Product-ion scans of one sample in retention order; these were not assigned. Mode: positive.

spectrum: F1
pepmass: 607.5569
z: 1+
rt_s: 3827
peakList:
  247.274: 49
  248.249: 33
  249.176: 34
  265.196: 128
  266.212: 153
  267.243: 110
  268.208: 56
  283.192: 24
  293.367: 31
  321.390: 22
  322.272: 33
  323.348: 38
  339.308: 456
  341.387: 21
  342.417: 38
  343.366: 33
  515.581: 52
  533.502: 74
  551.339: 139
  589.621: 999

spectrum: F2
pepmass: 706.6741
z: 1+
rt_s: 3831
peakList:
  184.071: 999
  185.075: 23
  264.265: 35

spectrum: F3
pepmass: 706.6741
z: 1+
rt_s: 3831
peakList:
  177.047: 33
  183.963: 481
  184.993: 44
  249.180: 90
  265.018: 68
  328.178: 64
  353.331: 53
  409.299: 70
  415.255: 52
  437.386: 60
  451.155: 46
  453.268: 36
  479.456: 36
  483.366: 105
  491.224: 137
  523.692: 23
  539.508: 40
  545.544: 52
  561.398: 93
  579.501: 467
  580.487: 999
  581.382: 503
  583.528: 63
  648.537: 89
  649.649: 31
  656.777: 25
  659.325: 28
  688.781: 24
  689.704: 351
  698.620: 120

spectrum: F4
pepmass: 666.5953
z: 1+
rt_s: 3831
peakList:
  311.291: 999
  312.294: 875
  649.628: 43

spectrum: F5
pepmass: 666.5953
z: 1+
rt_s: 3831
peakList:
  311.297: 999
  312.302: 425
  339.259: 247
  340.287: 261
  341.390: 43
  356.280: 59
  365.344: 22
  366.349: 22
  367.323: 259
  368.318: 316
  632.621: 956
  648.862: 21
  649.766: 123
  650.636: 774
  651.518: 25

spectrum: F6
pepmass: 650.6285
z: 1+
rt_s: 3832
peakList:
  190.134: 24
  207.148: 49
  245.194: 40
  262.278: 24
  284.145: 34
  291.177: 40
  294.298: 47
  320.180: 32
  361.079: 26
  365.439: 42
  366.668: 39
  367.300: 62
  368.417: 54
  377.436: 24
  384.394: 80
  394.481: 27
  422.361: 53
  426.356: 23
  460.511: 35
  495.195: 25
  505.380: 80
  522.525: 42
  538.774: 35
  540.579: 60
  557.700: 38
  558.547: 234
  559.524: 33
  575.690: 34
  576.632: 346
  578.283: 28
  596.574: 71
  606.479: 46
  614.559: 61
  618.714: 53
  632.723: 999
  637.206: 34

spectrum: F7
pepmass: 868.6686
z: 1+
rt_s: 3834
peakList:
  183.979: 999
  208.037: 39
  464.445: 29
  490.350: 40
  492.455: 25
  586.418: 21
  661.656: 58
  685.548: 31
  781.639: 38
  786.613: 31
  809.719: 44
  850.764: 32

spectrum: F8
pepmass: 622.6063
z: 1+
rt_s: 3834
peakList:
  180.148: 25
  215.182: 29
  229.109: 35
  241.131: 23
  248.095: 43
  254.289: 28
  271.258: 41
  282.305: 53
  322.136: 39
  351.393: 74
  354.369: 25
  378.250: 75
  398.738: 90
  412.427: 44
  430.382: 50
  435.040: 56
  442.483: 27
  450.353: 24
  459.437: 70
  488.714: 27
  496.489: 35
  511.953: 46
  527.477: 25
  558.459: 39
  562.575: 52
  565.154: 178
  566.301: 208
  578.530: 63
  579.225: 49
  586.524: 86
  587.523: 109
  594.805: 36
  598.268: 26
  603.883: 56
  604.693: 999
  605.677: 271

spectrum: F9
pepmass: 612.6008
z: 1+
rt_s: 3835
peakList:
  247.204: 20
  264.228: 999
  366.305: 64

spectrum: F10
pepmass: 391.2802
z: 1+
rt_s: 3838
peakList:
  113.125: 154
  148.988: 428
  149.835: 25
  167.069: 78
  195.225: 26
  261.075: 130
  279.183: 485
  293.172: 39
  294.276: 999
  331.244: 24

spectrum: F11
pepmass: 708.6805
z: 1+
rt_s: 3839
peakList:
  90.085: 36
  127.098: 26
  127.878: 29
  131.006: 33
  133.085: 47
  133.830: 31
  146.980: 77
  156.854: 30
  184.071: 999
  185.075: 319
  186.075: 125
  194.215: 29
  216.181: 35
  236.874: 29
  277.210: 33
  370.271: 27
  370.308: 31
  382.716: 42
  495.260: 106
  551.320: 169
  607.382: 118
  663.456: 47
  667.231: 69

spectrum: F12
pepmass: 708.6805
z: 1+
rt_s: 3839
peakList:
  184.173: 386
  185.025: 107
  186.124: 72
  227.191: 47
  262.321: 45
  411.684: 43
  413.421: 58
  441.261: 47
  461.490: 41
  496.842: 40
  514.448: 48
  519.498: 43
  540.367: 50
  546.593: 82
  547.626: 38
  563.606: 104
  565.622: 108
  567.592: 205
  579.583: 60
  580.557: 39
  581.573: 76
  582.543: 242
  584.718: 48
  585.613: 82
  587.514: 46
  603.662: 57
  607.478: 43
  648.641: 214
  650.727: 113
  663.603: 864
  667.387: 215
  668.792: 57
  672.623: 54
  673.638: 81
  690.559: 687
  691.620: 999

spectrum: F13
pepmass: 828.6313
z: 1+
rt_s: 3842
peakList:
  124.998: 26
  184.071: 999
  185.075: 170
  186.075: 51
  687.619: 123

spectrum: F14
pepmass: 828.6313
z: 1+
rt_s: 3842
peakList:
  184.037: 370
  185.102: 79
  186.057: 30
  564.647: 25
  687.651: 999
  769.732: 28
  810.623: 53
  828.632: 142

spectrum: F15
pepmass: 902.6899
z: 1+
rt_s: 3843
peakList:
  183.984: 999
  492.463: 32
  592.449: 104
  719.584: 44
  740.694: 28
  761.727: 578
  815.349: 24
  842.587: 198
  843.672: 187
  859.652: 36
  872.813: 22
  883.831: 78
  884.898: 61
  885.670: 40

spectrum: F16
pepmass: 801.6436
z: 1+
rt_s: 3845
peakList:
  184.019: 999
  185.087: 396
  186.036: 64
  414.402: 22
  509.325: 26
  539.692: 24
  560.536: 36
  561.471: 37
  591.657: 46
  661.602: 362
  712.454: 26
  759.468: 41
  783.802: 28
  784.896: 45

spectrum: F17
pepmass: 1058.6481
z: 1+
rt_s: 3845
peakList:
  331.167: 77
  389.993: 144
  391.113: 81
  426.179: 178
  453.060: 81
  456.355: 206
  469.211: 71
  477.534: 198
  478.558: 118
  534.453: 91
  653.571: 118
  661.829: 152
  681.722: 93
  694.381: 67
  749.403: 71
  751.705: 164
  772.793: 85
  790.633: 80
  806.819: 122
  858.749: 121
  871.725: 152
  896.692: 107
  919.601: 239
  935.008: 78
  940.641: 85
  960.039: 116
  997.897: 114
  999.273: 629
  999.930: 118
  1002.686: 183
  1015.745: 87
  1020.736: 290
  1022.729: 999
  1026.847: 165
  1040.375: 74
  1041.141: 403

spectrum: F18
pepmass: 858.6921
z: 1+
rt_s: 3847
peakList:
  184.020: 514
  185.039: 615
  474.289: 143
  492.506: 544
  496.444: 134
  513.250: 409
  520.353: 172
  537.611: 171
  547.583: 347
  594.551: 881
  602.570: 303
  606.946: 128
  618.347: 425
  619.777: 117
  629.264: 356
  671.677: 358
  675.102: 160
  688.285: 354
  696.687: 500
  717.673: 266
  761.589: 155
  768.935: 991
  797.446: 177
  799.595: 676
  802.106: 74
  805.717: 434
  813.966: 291
  815.146: 999
  815.919: 431
  822.693: 458
  823.607: 503
  840.927: 736
  841.600: 413
  845.634: 200
  848.325: 413
  849.734: 894

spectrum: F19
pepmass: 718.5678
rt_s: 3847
peakList:
  184.033: 999
  426.302: 40
  478.487: 42
  524.502: 21
  544.563: 28
  615.909: 26
  658.631: 33
  659.416: 38
  699.761: 118
  700.633: 88

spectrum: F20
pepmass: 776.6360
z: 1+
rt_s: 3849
peakList:
  184.047: 999
  185.005: 266
  186.025: 100
  385.329: 26
  392.371: 48
  591.588: 278
  635.648: 139
  652.737: 44
  758.686: 32

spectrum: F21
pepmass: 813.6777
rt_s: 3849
peakList:
  184.010: 999
  185.003: 57
  197.137: 25
  207.994: 112
  474.489: 20
  489.357: 22
  515.198: 27
  531.026: 66
  564.725: 33
  606.692: 88
  628.540: 41
  631.835: 36
  632.718: 33
  633.810: 111
  647.042: 30
  671.774: 21
  672.950: 23
  715.551: 105
  724.923: 25
  726.749: 115
  747.780: 24
  751.809: 21
  753.638: 65
  754.543: 495
  755.897: 32
  774.728: 35
  795.747: 285
  804.150: 38
  804.762: 48

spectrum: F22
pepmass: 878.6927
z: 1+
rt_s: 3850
peakList:
  184.052: 999
  489.493: 59
  538.920: 30
  541.385: 36
  542.419: 55
  574.549: 23
  597.738: 44
  626.397: 21
  633.603: 116
  638.454: 54
  639.358: 25
  640.306: 129
  695.637: 243
  696.575: 98
  709.860: 53
  716.506: 113
  717.860: 54
  737.819: 124
  775.601: 58
  779.391: 38
  791.536: 43
  803.688: 46
  818.848: 83
  819.680: 865
  826.782: 62
  831.616: 39
  851.676: 22
  860.715: 586
  861.808: 43

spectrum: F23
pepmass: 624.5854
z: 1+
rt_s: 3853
peakList:
  221.030: 21
  269.263: 26
  274.333: 22
  283.281: 73
  297.362: 100
  302.263: 23
  338.272: 35
  340.340: 39
  342.360: 44
  352.280: 34
  355.344: 26
  368.371: 24
  412.259: 30
  469.431: 22
  501.484: 23
  512.450: 39
  518.460: 35
  566.521: 21
  568.387: 51
  579.560: 33
  606.594: 999
  607.344: 127

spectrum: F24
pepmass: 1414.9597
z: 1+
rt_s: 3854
peakList:
  379.022: 122
  638.454: 110
  660.711: 202
  736.031: 114
  740.939: 124
  761.667: 173
  765.718: 286
  774.820: 263
  794.949: 220
  810.641: 140
  856.428: 174
  901.890: 144
  903.064: 250
  911.674: 118
  924.902: 176
  930.277: 142
  983.900: 228
  1014.315: 166
  1034.855: 507
  1103.554: 371
  1141.497: 168
  1220.960: 224
  1229.096: 163
  1283.007: 314
  1297.494: 230
  1299.918: 154
  1329.026: 231
  1354.771: 485
  1356.270: 183
  1361.981: 351
  1368.995: 165
  1370.345: 141
  1379.599: 191
  1396.197: 348
  1397.214: 999
  1397.849: 121

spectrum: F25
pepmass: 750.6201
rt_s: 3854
peakList:
  183.917: 908
  413.339: 171
  415.258: 339
  469.301: 73
  565.465: 311
  566.467: 78
  594.171: 454
  598.688: 151
  604.857: 428
  605.800: 171
  614.464: 73
  626.601: 350
  627.570: 999
  678.582: 102
  706.831: 85
  731.922: 143

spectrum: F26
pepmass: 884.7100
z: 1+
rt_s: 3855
peakList:
  184.097: 697
  245.189: 150
  488.351: 343
  490.332: 190
  504.461: 156
  506.539: 468
  508.450: 155
  518.518: 220
  545.130: 292
  546.378: 580
  549.642: 94
  559.434: 558
  570.347: 177
  574.670: 92
  600.248: 272
  605.674: 171
  629.875: 89
  639.494: 124
  677.765: 185
  688.877: 83
  700.593: 105
  704.516: 84
  761.740: 408
  784.846: 102
  797.595: 411
  822.475: 105
  823.143: 153
  824.537: 248
  825.701: 989
  826.480: 172
  841.874: 822
  848.891: 179
  849.523: 243
  866.583: 999
  867.624: 144
  871.605: 97

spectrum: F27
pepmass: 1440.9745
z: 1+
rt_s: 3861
peakList:
  573.263: 144
  604.072: 71
  614.024: 138
  652.845: 187
  661.782: 122
  667.211: 66
  667.840: 129
  681.681: 126
  693.399: 64
  720.670: 656
  721.858: 155
  737.531: 113
  748.794: 149
  796.451: 67
  836.895: 125
  838.947: 125
  843.591: 86
  856.557: 70
  867.723: 71
  869.728: 77
  931.500: 118
  956.781: 79
  959.781: 74
  1078.323: 143
  1170.095: 119
  1179.230: 271
  1204.560: 105
  1222.152: 110
  1300.003: 999
  1312.778: 175
  1344.154: 109
  1379.486: 107
  1381.165: 321
  1422.455: 234
  1423.216: 321
  1424.140: 188

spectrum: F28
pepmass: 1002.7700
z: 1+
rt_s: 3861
peakList:
  267.105: 26
  300.232: 29
  392.269: 49
  397.302: 39
  442.310: 34
  462.035: 40
  573.671: 32
  574.649: 121
  639.810: 27
  642.631: 66
  646.614: 33
  660.717: 488
  661.427: 47
  683.800: 32
  695.630: 128
  696.503: 43
  718.211: 34
  759.672: 35
  788.442: 27
  796.386: 27
  822.671: 45
  857.940: 31
  864.869: 38
  887.969: 57
  902.429: 25
  917.827: 29
  939.594: 66
  942.729: 185
  943.496: 59
  944.876: 51
  960.500: 25
  966.727: 64
  973.845: 31
  984.167: 196
  984.821: 999
  985.660: 154

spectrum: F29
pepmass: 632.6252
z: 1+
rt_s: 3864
peakList:
  262.228: 58
  263.234: 85
  264.260: 61
  266.268: 200
  284.277: 54
  341.298: 140
  342.315: 136
  366.371: 29
  602.703: 39
  614.044: 72
  614.696: 999

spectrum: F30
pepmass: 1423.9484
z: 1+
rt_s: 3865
peakList:
  548.511: 284
  549.749: 181
  573.466: 290
  576.909: 208
  599.807: 111
  601.681: 140
  602.883: 135
  706.898: 173
  804.785: 198
  821.418: 204
  823.610: 353
  824.715: 342
  835.866: 221
  837.722: 385
  838.748: 487
  848.278: 113
  849.586: 393
  850.656: 249
  852.693: 325
  902.962: 117
  903.986: 164
  1008.833: 150
  1032.529: 314
  1185.822: 233
  1207.823: 283
  1241.154: 169
  1291.417: 184
  1294.185: 126
  1296.237: 667
  1305.921: 477
  1351.919: 345
  1365.016: 260
  1366.574: 295
  1377.585: 143
  1406.465: 999
  1415.107: 367

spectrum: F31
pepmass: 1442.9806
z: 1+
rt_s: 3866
peakList:
  577.113: 303
  598.580: 344
  600.591: 382
  668.763: 257
  697.049: 340
  720.596: 275
  722.557: 286
  747.857: 339
  763.692: 290
  774.677: 555
  791.633: 409
  798.484: 645
  815.813: 595
  825.504: 894
  836.623: 361
  843.457: 368
  844.515: 787
  850.755: 290
  852.513: 362
  853.536: 626
  866.252: 316
  869.756: 288
  872.714: 828
  876.242: 400
  877.744: 634
  1035.809: 495
  1146.007: 292
  1163.056: 455
  1176.020: 490
  1259.601: 831
  1302.024: 455
  1324.522: 658
  1381.772: 464
  1383.307: 363
  1416.829: 358
  1425.303: 999

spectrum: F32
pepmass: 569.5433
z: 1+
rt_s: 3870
peakList:
  165.150: 292
  205.004: 572
  334.941: 145
  369.410: 362
  374.331: 433
  439.277: 770
  468.202: 105
  482.255: 289
  495.243: 809
  508.282: 222
  511.437: 149
  542.352: 674
  552.077: 999
  559.771: 391

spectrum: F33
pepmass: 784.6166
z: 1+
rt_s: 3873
peakList:
  479.692: 316
  601.614: 747
  725.671: 999
  726.713: 348
  765.844: 237
  766.853: 361
  775.373: 289

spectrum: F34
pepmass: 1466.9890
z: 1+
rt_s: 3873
peakList:
  627.143: 171
  665.572: 107
  706.525: 117
  718.710: 196
  720.695: 406
  741.590: 114
  746.749: 442
  747.804: 194
  748.737: 999
  774.745: 331
  802.911: 103
  805.651: 126
  822.576: 144
  835.177: 97
  841.844: 134
  847.340: 125
  850.480: 239
  854.865: 277
  865.453: 197
  866.687: 137
  892.458: 112
  932.661: 164
  935.606: 153
  968.600: 140
  991.181: 173
  1019.470: 189
  1050.636: 141
  1090.948: 95
  1136.574: 132
  1139.461: 246
  1213.066: 131
  1281.192: 135
  1346.888: 254
  1367.328: 99
  1396.489: 231
  1401.937: 139

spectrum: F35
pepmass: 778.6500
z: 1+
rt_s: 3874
peakList:
  124.999: 53
  146.980: 105
  184.071: 999
  185.075: 247
  186.076: 109
  654.609: 145

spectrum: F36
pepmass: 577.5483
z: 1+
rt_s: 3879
peakList:
  137.100: 157
  157.968: 117
  163.115: 190
  204.217: 246
  205.181: 136
  237.238: 105
  246.221: 57
  265.186: 999
  267.245: 226
  295.302: 74
  321.081: 166
  323.974: 230
  335.185: 175
  454.456: 734
  463.198: 330
  480.694: 108
  500.229: 176
  503.511: 522
  517.333: 143
  521.134: 145
  557.231: 396
  558.023: 658
  559.944: 445
  560.594: 774
  575.547: 409

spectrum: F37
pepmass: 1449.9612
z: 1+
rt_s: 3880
peakList:
  521.364: 134
  561.467: 136
  575.517: 169
  576.600: 311
  600.518: 151
  601.631: 230
  718.646: 141
  746.797: 104
  760.745: 130
  822.624: 110
  846.648: 145
  848.584: 320
  849.513: 361
  850.524: 410
  857.576: 232
  863.560: 188
  874.510: 275
  875.618: 999
  876.593: 353
  879.732: 167
  929.807: 116
  981.046: 229
  996.032: 106
  1015.802: 220
  1167.172: 157
  1169.839: 131
  1188.655: 144
  1213.911: 104
  1288.003: 129
  1297.749: 197
  1308.676: 114
  1388.086: 128
  1417.758: 160
  1420.926: 121
  1431.309: 218
  1432.488: 418

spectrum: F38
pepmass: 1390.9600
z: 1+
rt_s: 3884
peakList:
  431.368: 148
  546.526: 96
  550.327: 134
  577.374: 94
  612.615: 223
  624.341: 102
  667.490: 284
  777.569: 286
  794.812: 195
  817.232: 289
  824.952: 306
  919.766: 162
  1024.823: 146
  1084.867: 85
  1108.848: 277
  1134.968: 286
  1165.237: 249
  1169.282: 183
  1180.296: 115
  1219.161: 215
  1240.022: 132
  1246.681: 128
  1257.477: 107
  1272.757: 146
  1311.059: 263
  1313.918: 139
  1315.300: 192
  1331.205: 167
  1334.833: 84
  1336.503: 89
  1344.993: 296
  1354.060: 186
  1361.523: 780
  1372.019: 112
  1373.207: 999
  1374.077: 183

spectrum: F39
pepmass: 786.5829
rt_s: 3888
peakList:
  174.791: 172
  522.036: 386
  561.720: 440
  626.684: 138
  731.355: 999
  732.119: 86
  767.148: 311
  767.878: 480
  774.768: 157

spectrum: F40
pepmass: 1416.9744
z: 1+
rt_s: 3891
peakList:
  487.673: 232
  490.273: 372
  574.573: 493
  597.371: 296
  671.040: 286
  749.637: 999
  751.766: 434
  779.956: 226
  790.648: 546
  795.612: 174
  797.278: 505
  814.612: 218
  825.622: 306
  827.715: 551
  828.692: 227
  843.594: 643
  865.638: 419
  870.061: 261
  896.456: 927
  978.442: 257
  1163.949: 354
  1199.359: 348
  1215.078: 422
  1222.874: 383
  1247.113: 398
  1250.090: 253
  1301.143: 217
  1304.735: 490
  1326.906: 713
  1343.351: 163
  1358.316: 217
  1360.963: 204
  1361.907: 236
  1363.581: 281
  1393.596: 218
  1399.565: 369

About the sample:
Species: Homo sapiens
Instrument: LTQ Orbitrap Velos
Sample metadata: treatment: pandemic H1N1 influenza virus (Cal04); material: cultured lung cells, lipid extract; time: 24 h; extract: MPLEx chloroform/methanol, organic phase (lipids); method: lipidomics LC-MS/MS, positive mode, C18 column, LTQ Orbitrap Velos; strain: Calu-3
Data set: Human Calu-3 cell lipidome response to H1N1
